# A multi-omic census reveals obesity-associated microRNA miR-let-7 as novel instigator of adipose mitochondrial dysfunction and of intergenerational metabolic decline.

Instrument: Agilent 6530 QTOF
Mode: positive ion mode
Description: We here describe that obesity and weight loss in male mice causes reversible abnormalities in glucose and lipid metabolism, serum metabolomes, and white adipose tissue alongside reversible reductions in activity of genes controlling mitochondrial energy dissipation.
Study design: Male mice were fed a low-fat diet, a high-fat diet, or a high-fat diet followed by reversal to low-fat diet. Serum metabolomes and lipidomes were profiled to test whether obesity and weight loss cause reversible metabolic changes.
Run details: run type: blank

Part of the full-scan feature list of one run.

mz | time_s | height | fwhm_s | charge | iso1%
102.127 | 282 | 2.1e3 | 40 | - | -
352.165 | 282 | 2.1e3 | 2 | - | -
198.126 | 282 | 1.9e3 | 2 | - | -
173.077 | 282 | 1.3e3 | 7 | - | -
330.132 | 282 | 1.1e3 | 1 | - | -
217.104 | 282 | 1.1e3 | 4 | - | -
245.014 | 282 | 2.7e3 | 5 | 1 | 15
694.142 | 282 | 1.5e3 | 5 | 1 | 49
199.093 | 282 | 1.3e3 | 3 | - | -
124.086 | 282 | 1.0e3 | 15 | - | -
184.985 | 282 | 9.4e2 | 3 | - | -
239.146 | 282 | 7.9e2 | 6 | - | -
123.056 | 282 | 7.6e2 | 2 | - | -
322.166 | 282 | 2.1e3 | 2 | - | -
136.055 | 282 | 2.0e3 | 4 | - | -
59.061 | 282 | 1.3e3 | 4 | - | -
82.023 | 282 | 1.1e3 | 11 | - | -
320.185 | 282 | 9.7e2 | 2 | - | -
183.988 | 282 | 9.3e2 | 6 | - | -
740.466 | 282 | 9.1e2 | 2 | - | -
132.003 | 282 | 8.3e2 | 17 | - | -
100.182 | 282 | 7.9e2 | 3 | - | -
379.249 | 283 | 2.6e3 | 2 | 2 | 52
179.991 | 283 | 2.4e3 | 7 | - | -
382.223 | 283 | 1.4e3 | 3 | - | -
381.725 | 283 | 1.3e3 | 2 | - | -
710.415 | 283 | 1.2e3 | 2 | - | -
330.201 | 283 | 9.5e2 | 3 | - | -
109.100 | 283 | 3.5e3 | 5 | - | -
110.010 | 283 | 1.6e3 | 3 | - | -
364.225 | 283 | 9.6e2 | 2 | - | -
271.113 | 283 | 8.5e2 | 3 | - | -
142.964 | 283 | 8.0e2 | 2 | - | -
122.964 | 283 | 2.3e3 | 20 | - | -
156.043 | 283 | 1.7e3 | 10 | - | -
184.988 | 283 | 1.1e3 | 3 | - | -
128.112 | 283 | 9.3e2 | 4 | - | -
312.142 | 283 | 8.8e2 | 2 | - | -
267.155 | 284 | 1.5e3 | 2 | - | -
270.042 | 284 | 2.5e3 | 2 | - | -
274.179 | 284 | 1.7e3 | 2 | - | -
157.087 | 284 | 1.7e3 | 2 | - | -
701.494 | 284 | 1.2e3 | 2 | 1 | 42
142.961 | 284 | 1.0e3 | 5 | - | -
130.045 | 284 | 9.5e2 | 7 | - | -
127.537 | 284 | 8.2e2 | 3 | - | -
145.983 | 284 | 8.0e2 | 7 | - | -
428.243 | 284 | 7.8e2 | 2 | - | -
401.263 | 285 | 2.5e3 | 2 | 2 | 34
255.120 | 285 | 2.0e3 | 3 | - | -
194.124 | 285 | 1.6e3 | 2 | - | -
223.989 | 285 | 1.5e3 | 3 | - | -
350.193 | 285 | 8.8e2 | 2 | - | -
182.190 | 285 | 3.3e3 | 2 | - | -
371.133 | 285 | 1.3e3 | 1 | - | -
671.096 | 286 | 1.0e3 | 3 | - | -
1026.108 | 286 | 8.5e2 | 3 | - | -
124.999 | 286 | 3.0e3 | 3 | - | -
979.196 | 286 | 3.0e3 | 2 | 1 | 59
972.188 | 286 | 2.7e3 | 2 | - | -
420.152 | 286 | 2.5e3 | 3 | - | -
1017.152 | 286 | 2.4e3 | 2 | 1 | 48
666.104 | 286 | 2.2e3 | 2 | - | -
665.106 | 286 | 2.0e3 | 2 | - | -
169.026 | 286 | 1.4e3 | 3 | - | -
412.174 | 286 | 1.4e3 | 2 | - | -
173.525 | 286 | 1.3e3 | 3 | - | -
359.018 | 286 | 1.3e3 | 4 | - | -
105.043 | 286 | 1.2e3 | 3 | - | -
428.146 | 286 | 1.1e3 | 3 | 1 | 38
994.170 | 286 | 1.1e3 | 2 | - | -
423.270 | 286 | 9.4e2 | 2 | - | -
119.086 | 286 | 8.5e2 | 9 | - | -
983.188 | 286 | 8.0e2 | 1 | - | -
213.052 | 286 | 7.8e2 | 2 | - | -
319.076 | 287 | 3.2e3 | 2 | - | -
1011.137 | 287 | 2.6e3 | 2 | 1 | 44
147.080 | 287 | 2.3e3 | 2 | - | -
402.015 | 287 | 2.2e3 | 4 | - | -
165.034 | 287 | 2.0e3 | 4 | 2 | 23
708.101 | 287 | 1.9e3 | 2 | - | -
971.191 | 287 | 1.8e3 | 2 | - | -
326.071 | 287 | 1.7e3 | 1 | - | -
103.054 | 287 | 1.4e3 | 3 | - | -
1001.183 | 287 | 1.3e3 | 2 | - | -
367.031 | 287 | 1.1e3 | 4 | - | -
964.227 | 287 | 1.1e3 | 2 | 1 | 83
180.513 | 287 | 1.1e3 | 3 | - | -
378.041 | 287 | 9.5e2 | 3 | - | -
193.538 | 287 | 9.3e2 | 3 | - | -
318.078 | 287 | 8.6e2 | 2 | - | -
369.014 | 287 | 8.5e2 | 2 | - | -
119.050 | 287 | 8.1e2 | 2 | - | -
968.190 | 287 | 8.1e2 | 2 | - | -
695.131 | 287 | 7.7e2 | 3 | - | -
745.198 | 287 | 1.4e3 | 1 | - | -
352.144 | 287 | 1.3e3 | 2 | - | -
201.524 | 287 | 1.0e3 | 4 | - | -
679.120 | 287 | 1.0e3 | 3 | - | -
199.029 | 287 | 8.9e2 | 21 | - | -
280.119 | 287 | 2.8e3 | 2 | - | -
602.236 | 287 | 1.2e3 | 2 | - | -
446.154 | 287 | 1.0e3 | 3 | - | -
93.070 | 287 | 1.0e3 | 3 | - | -
199.025 | 287 | 9.8e2 | 4 | - | -
624.216 | 288 | 1.3e3 | 2 | - | -
182.010 | 288 | 1.2e3 | 2 | - | -
429.007 | 288 | 1.0e3 | 4 | - | -
249.111 | 288 | 9.4e2 | 2 | - | -
427.039 | 288 | 1.2e3 | 6 | - | -
500.228 | 288 | 8.0e2 | 2 | - | -
130.007 | 288 | 2.5e3 | 7 | - | -
445.283 | 288 | 1.1e3 | 2 | - | -
172.134 | 288 | 1.1e3 | 4 | - | -
151.035 | 288 | 8.5e2 | 3 | - | -
155.103 | 288 | 7.9e2 | 3 | - | -
455.166 | 289 | 1.2e3 | 2 | - | -
477.147 | 289 | 1.2e3 | 2 | - | -
145.131 | 289 | 1.0e3 | 5 | - | -
169.120 | 289 | 1.4e3 | 5 | - | -
255.119 | 289 | 1.2e3 | 3 | - | -
97.969 | 289 | 2.3e3 | 6 | - | -
229.040 | 289 | 1.2e3 | 3 | - | -
195.121 | 289 | 1.1e3 | 6 | - | -
133.099 | 289 | 8.3e2 | 3 | - | -
102.128 | 290 | 1.9e3 | 6 | - | -
156.042 | 290 | 1.4e3 | 4 | - | -
110.011 | 290 | 1.4e3 | 6 | - | -
194.124 | 290 | 1.4e3 | 4 | - | -
414.266 | 290 | 1.2e3 | 2 | - | -
124.086 | 290 | 1.0e3 | 5 | - | -
571.188 | 290 | 3.6e3 | 2 | - | -
499.112 | 290 | 2.8e3 | 2 | - | -
549.209 | 290 | 2.0e3 | 2 | - | -
544.253 | 290 | 1.6e3 | 2 | - | -
178.122 | 290 | 1.6e3 | 6 | - | -
106.087 | 290 | 3.2e3 | 5 | - | -
504.196 | 290 | 1.8e3 | 2 | - | -
179.991 | 290 | 1.6e3 | 4 | - | -
154.969 | 290 | 1.4e3 | 7 | - | -
467.301 | 290 | 1.0e3 | 2 | 2 | 64
183.987 | 290 | 9.1e2 | 6 | - | -
213.113 | 290 | 9.0e2 | 2 | - | -
944.992 | 290 | 7.9e2 | 13 | - | -
136.052 | 291 | 2.4e3 | 3 | - | -
84.960 | 291 | 1.3e3 | 6 | - | -
159.968 | 291 | 1.1e3 | 6 | - | -
142.963 | 291 | 8.7e2 | 6 | - | -
245.140 | 291 | 3.7e3 | 3 | - | -
280.118 | 291 | 3.0e3 | 3 | - | -
217.102 | 291 | 1.1e3 | 5 | - | -
301.102 | 291 | 9.6e2 | 3 | - | -
295.145 | 291 | 8.7e2 | 2 | - | -
274.181 | 291 | 3.2e3 | 2 | - | -
262.108 | 291 | 2.7e3 | 2 | - | -
195.993 | 291 | 1.4e3 | 8 | - | -
227.126 | 291 | 1.2e3 | 2 | - | -
198.002 | 291 | 7.7e2 | 2 | - | -
184.983 | 292 | 9.7e2 | 3 | - | -
132.003 | 292 | 8.8e2 | 6 | - | -
100.186 | 292 | 8.3e2 | 3 | - | -
139.963 | 292 | 7.8e2 | 8 | - | -
275.103 | 292 | 3.8e3 | 2 | - | -
593.232 | 292 | 2.1e3 | 2 | - | -
223.988 | 292 | 1.4e3 | 5 | - | -
140.963 | 292 | 9.2e2 | 3 | - | -
543.139 | 292 | 3.2e3 | 2 | - | -
376.137 | 292 | 2.7e3 | 2 | - | -
663.137 | 292 | 2.2e3 | 1 | - | -
588.277 | 292 | 2.2e3 | 2 | 1 | 43
273.167 | 292 | 2.1e3 | 8 | - | -
321.106 | 292 | 1.5e3 | 2 | - | -
529.172 | 292 | 1.3e3 | 1 | - | -
116.104 | 292 | 1.3e3 | 3 | - | -
413.263 | 292 | 8.2e2 | 3 | - | -
521.169 | 293 | 2.4e3 | 3 | - | -
499.193 | 293 | 1.4e3 | 2 | - | -
204.025 | 293 | 1.5e3 | 2 | - | -
396.086 | 293 | 1.5e3 | 5 | - | -
477.138 | 293 | 1.1e3 | 3 | - | -
637.258 | 294 | 2.0e3 | 2 | - | -
778.137 | 294 | 2.0e3 | 3 | - | -
188.047 | 294 | 1.3e3 | 3 | - | -
413.041 | 294 | 9.5e2 | 3 | - | -
447.047 | 294 | 8.7e2 | 4 | - | -
711.129 | 294 | 8.5e2 | 4 | - | -
363.101 | 294 | 3.6e3 | 3 | 2 | 42
353.273 | 294 | 3.4e3 | 3 | - | -
753.157 | 294 | 2.9e3 | 2 | - | -
147.080 | 294 | 2.8e3 | 2 | - | -
538.158 | 294 | 2.6e3 | 2 | 2 | 47
763.163 | 294 | 2.5e3 | 3 | 1 | 37
750.147 | 294 | 2.3e3 | 2 | 1 | 54
403.046 | 294 | 2.2e3 | 3 | - | -
694.141 | 294 | 1.9e3 | 5 | 1 | 65
796.152 | 294 | 1.9e3 | 2 | 1 | 49
293.136 | 294 | 1.8e3 | 3 | - | -
103.054 | 294 | 1.4e3 | 4 | - | -
213.052 | 294 | 1.2e3 | 3 | - | -
759.154 | 294 | 1.2e3 | 2 | - | -
632.302 | 294 | 9.8e2 | 3 | - | -
202.525 | 294 | 8.4e2 | 4 | - | -
754.155 | 294 | 3.4e3 | 3 | - | -
187.046 | 294 | 2.5e3 | 2 | 2 | 27
105.045 | 294 | 1.2e3 | 3 | - | -
257.080 | 294 | 1.1e3 | 3 | - | -
93.070 | 294 | 1.1e3 | 2 | - | -
129.072 | 294 | 1.1e3 | 6 | - | -
355.127 | 294 | 1.0e3 | 1 | - | -
418.047 | 294 | 8.9e2 | 2 | - | -
544.248 | 295 | 2.5e3 | 3 | - | -
464.180 | 295 | 2.4e3 | 3 | - | -
404.045 | 295 | 1.7e3 | 4 | - | -
422.074 | 295 | 1.2e3 | 3 | - | -
779.136 | 295 | 9.5e2 | 3 | - | -
446.042 | 295 | 3.0e3 | 4 | - | -
251.184 | 295 | 1.5e3 | 6 | - | -
748.203 | 295 | 1.3e3 | 3 | - | -
572.111 | 295 | 9.5e2 | 3 | - | -
405.258 | 295 | 8.1e2 | 2 | - | -
95.086 | 295 | 2.0e3 | 3 | - | -
519.159 | 295 | 1.3e3 | 3 | - | -
695.145 | 295 | 1.1e3 | 3 | - | -
490.181 | 296 | 1.7e3 | 2 | - | -
877.270 | 296 | 1.7e3 | 1 | - | -
453.151 | 296 | 1.5e3 | 2 | - | -
521.155 | 296 | 2.3e3 | 2 | - | -
767.175 | 296 | 1.7e3 | 4 | - | -
147.077 | 296 | 1.4e3 | 3 | - | -
204.022 | 296 | 1.0e3 | 2 | - | -
308.102 | 296 | 1.0e3 | 3 | - | -
473.033 | 296 | 9.3e2 | 4 | - | -
224.128 | 296 | 8.6e2 | 2 | - | -
277.145 | 296 | 2.1e3 | 2 | - | -
411.059 | 296 | 1.6e3 | 4 | - | -
676.326 | 296 | 1.1e3 | 2 | - | -
151.033 | 296 | 8.2e2 | 5 | - | -
158.964 | 297 | 1.5e3 | 2 | - | -
631.191 | 297 | 1.5e3 | 2 | - | -
716.124 | 297 | 1.4e3 | 11 | - | -
140.965 | 297 | 8.4e2 | 3 | - | -
125.986 | 297 | 3.6e3 | 4 | - | -
277.142 | 297 | 2.2e3 | 3 | - | -
195.123 | 297 | 1.1e3 | 2 | - | -
613.210 | 297 | 8.1e2 | 1 | - | -
456.199 | 297 | 3.3e3 | 3 | - | -
317.137 | 297 | 3.2e3 | 2 | 1 | 32
81.938 | 297 | 2.2e3 | 3 | - | -
106.086 | 297 | 1.9e3 | 3 | - | -
97.969 | 297 | 1.8e3 | 3 | - | -
477.128 | 297 | 1.8e3 | 3 | - | -
497.178 | 297 | 1.2e3 | 3 | - | -
179.990 | 297 | 1.0e3 | 3 | - | -
84.961 | 297 | 9.3e2 | 4 | - | -
144.037 | 297 | 8.6e2 | 3 | - | -
199.026 | 297 | 8.1e2 | 4 | - | -
943.280 | 297 | 7.9e2 | 1 | - | -
130.046 | 297 | 7.7e2 | 5 | - | -
140.068 | 298 | 2.8e3 | 2 | - | -
707.163 | 298 | 1.9e3 | 1 | - | -
565.185 | 298 | 1.6e3 | 1 | - | -
90.009 | 298 | 1.1e3 | 4 | - | -
110.014 | 298 | 1.1e3 | 2 | - | -
266.138 | 298 | 9.7e2 | 2 | - | -
217.105 | 298 | 8.4e2 | 3 | - | -
88.510 | 298 | 8.0e2 | 4 | - | -
101.078 | 298 | 2.2e3 | 4 | - | -
663.136 | 298 | 1.7e3 | 1 | - | -
102.128 | 298 | 1.6e3 | 4 | - | -
223.989 | 298 | 1.1e3 | 4 | - | -
184.986 | 298 | 9.8e2 | 4 | - | -
945.001 | 298 | 9.0e2 | 8 | - | -
387.115 | 298 | 2.6e3 | 1 | - | -
501.224 | 298 | 8.6e2 | 2 | - | -
365.134 | 299 | 3.6e3 | 2 | 1 | 26
783.207 | 299 | 1.2e3 | 2 | - | -
465.110 | 299 | 3.4e3 | 4 | - | -
799.178 | 299 | 2.2e3 | 3 | - | -
224.539 | 299 | 1.0e3 | 4 | - | -
222.539 | 299 | 8.3e2 | 2 | - | -
225.538 | 299 | 3.4e3 | 4 | - | -
604.198 | 299 | 3.2e3 | 3 | 2 | 55
451.068 | 299 | 2.8e3 | 4 | 1 | 33
745.259 | 299 | 2.7e3 | 3 | 1 | 41
448.070 | 299 | 2.3e3 | 4 | - | -
147.080 | 299 | 2.2e3 | 2 | - | -
508.205 | 299 | 2.1e3 | 3 | 1 | 27
609.218 | 299 | 9.0e2 | 2 | - | -
453.198 | 299 | 8.9e2 | 2 | - | -
800.170 | 299 | 7.8e2 | 2 | 1 | 72
842.206 | 300 | 3.1e3 | 3 | - | -
884.206 | 300 | 2.2e3 | 2 | 1 | 47
257.078 | 300 | 2.1e3 | 2 | - | -
231.062 | 300 | 1.9e3 | 3 | - | -
838.201 | 300 | 1.8e3 | 2 | 1 | 56
105.045 | 300 | 1.5e3 | 3 | - | -
457.070 | 300 | 9.1e2 | 5 | - | -
462.072 | 300 | 7.9e2 | 4 | - | -
234.204 | 300 | 7.9e2 | 2 | - | -
681.286 | 300 | 3.6e3 | 2 | - | -
851.217 | 300 | 2.8e3 | 3 | 1 | 38
98.984 | 300 | 2.6e3 | 3 | - | -
210.058 | 300 | 2.5e3 | 4 | - | -
841.208 | 300 | 2.3e3 | 3 | - | -
676.331 | 300 | 2.1e3 | 2 | - | -
103.055 | 300 | 1.4e3 | 3 | - | -
441.111 | 300 | 7.9e2 | 2 | - | -
407.125 | 300 | 3.3e3 | 2 | 2 | 58
490.068 | 300 | 2.9e3 | 4 | 1 | 34
209.062 | 300 | 1.9e3 | 3 | - | -
224.038 | 300 | 1.3e3 | 3 | - | -
865.186 | 300 | 3.2e3 | 4 | 1 | 44
447.071 | 300 | 2.1e3 | 4 | - | -
337.162 | 300 | 2.1e3 | 3 | - | -
497.179 | 300 | 1.6e3 | 2 | - | -
519.157 | 300 | 1.6e3 | 1 | - | -
144.034 | 300 | 1.1e3 | 9 | - | -
453.066 | 300 | 9.7e2 | 3 | - | -
528.229 | 301 | 2.6e3 | 3 | - | -
965.329 | 301 | 2.2e3 | 2 | 1 | 49
651.235 | 301 | 8.6e2 | 2 | - | -
263.079 | 301 | 2.6e3 | 2 | - | -
855.227 | 301 | 2.4e3 | 4 | 1 | 44
419.308 | 301 | 1.4e3 | 2 | - | -
725.310 | 301 | 1.4e3 | 2 | - | -
91.506 | 301 | 8.9e2 | 2 | - | -
639.262 | 301 | 8.8e2 | 1 | - | -
455.083 | 301 | 2.5e3 | 5 | 1 | 35
521.153 | 301 | 2.3e3 | 3 | - | -
660.246 | 301 | 1.9e3 | 3 | - | -
653.238 | 301 | 1.4e3 | 3 | 1 | 36
101.077 | 302 | 1.7e3 | 3 | - | -
609.208 | 302 | 1.6e3 | 7 | 1 | 27
675.219 | 302 | 1.3e3 | 2 | - | -
167.014 | 302 | 1.1e3 | 2 | - | -
178.123 | 302 | 9.6e2 | 2 | - | -
515.086 | 302 | 9.1e2 | 3 | - | -
136.059 | 302 | 8.7e2 | 11 | - | -
116.071 | 302 | 2.6e3 | 2 | - | -
354.156 | 302 | 2.3e3 | 4 | - | -
238.108 | 302 | 2.2e3 | 2 | - | -
258.185 | 302 | 9.7e2 | 2 | - | -
84.959 | 302 | 9.2e2 | 2 | - | -
378.190 | 302 | 7.8e2 | 2 | - | -
565.181 | 302 | 2.2e3 | 3 | - | -
541.203 | 302 | 1.8e3 | 4 | - | -
391.284 | 302 | 1.5e3 | 22 | - | -
704.271 | 302 | 1.4e3 | 1 | - | -
97.969 | 302 | 1.4e3 | 3 | - | -
453.147 | 302 | 1.1e3 | 1 | - | -
629.201 | 302 | 9.9e2 | 1 | - | -
100.156 | 302 | 9.7e2 | 7 | - | -
110.013 | 302 | 8.1e2 | 2 | - | -
246.242 | 302 | 7.7e2 | 3 | - | -
893.253 | 303 | 1.9e3 | 2 | - | -
563.185 | 303 | 1.5e3 | 6 | - | -
431.142 | 303 | 2.8e3 | 2 | - | -
887.229 | 303 | 2.6e3 | 2 | 1 | 44
171.102 | 303 | 1.7e3 | 3 | - | -
871.260 | 303 | 1.4e3 | 3 | - | -
284.059 | 303 | 9.2e2 | 2 | - | -
232.571 | 303 | 7.8e2 | 3 | - | -
492.096 | 303 | 2.6e3 | 3 | - | -
263.076 | 303 | 1.6e3 | 2 | - | -
244.549 | 303 | 8.9e2 | 3 | - | -
451.153 | 304 | 3.8e3 | 2 | 2 | 69
98.984 | 304 | 2.8e3 | 3 | - | -
930.257 | 304 | 2.7e3 | 3 | - | -
248.052 | 304 | 2.6e3 | 2 | - | -
670.235 | 304 | 2.3e3 | 3 | 2 | 63
147.080 | 304 | 2.0e3 | 3 | - | -
929.260 | 304 | 1.9e3 | 2 | - | -
381.191 | 304 | 1.2e3 | 3 | - | -
972.265 | 304 | 1.1e3 | 2 | 1 | 80
926.252 | 304 | 1.1e3 | 2 | - | -
246.555 | 304 | 9.8e2 | 3 | - | -
940.275 | 304 | 9.1e2 | 3 | - | -
93.071 | 304 | 7.8e2 | 3 | - | -
534.096 | 304 | 3.1e3 | 3 | 1 | 35
232.070 | 304 | 3.0e3 | 4 | - | -
509.138 | 304 | 2.6e3 | 4 | - | -
257.080 | 304 | 2.3e3 | 3 | - | -
213.053 | 304 | 1.9e3 | 3 | - | -
552.232 | 304 | 1.9e3 | 3 | - | -
381.186 | 304 | 1.9e3 | 3 | - | -
651.237 | 304 | 1.7e3 | 8 | 1 | 35
497.089 | 304 | 1.5e3 | 3 | - | -
246.054 | 304 | 1.2e3 | 3 | - | -
535.096 | 304 | 1.0e3 | 3 | - | -
953.239 | 304 | 2.7e3 | 3 | 1 | 39
491.096 | 304 | 2.6e3 | 3 | - | -
103.053 | 304 | 1.1e3 | 2 | - | -
558.232 | 304 | 9.3e2 | 5 | - | -
509.134 | 305 | 2.7e3 | 3 | - | -
231.072 | 305 | 2.4e3 | 3 | - | -
213.183 | 305 | 1.8e3 | 2 | - | -
106.085 | 305 | 9.3e2 | 1 | - | -
506.095 | 305 | 7.7e2 | 3 | - | -
177.164 | 305 | 2.1e3 | 2 | - | -
609.203 | 305 | 1.8e3 | 3 | - | -
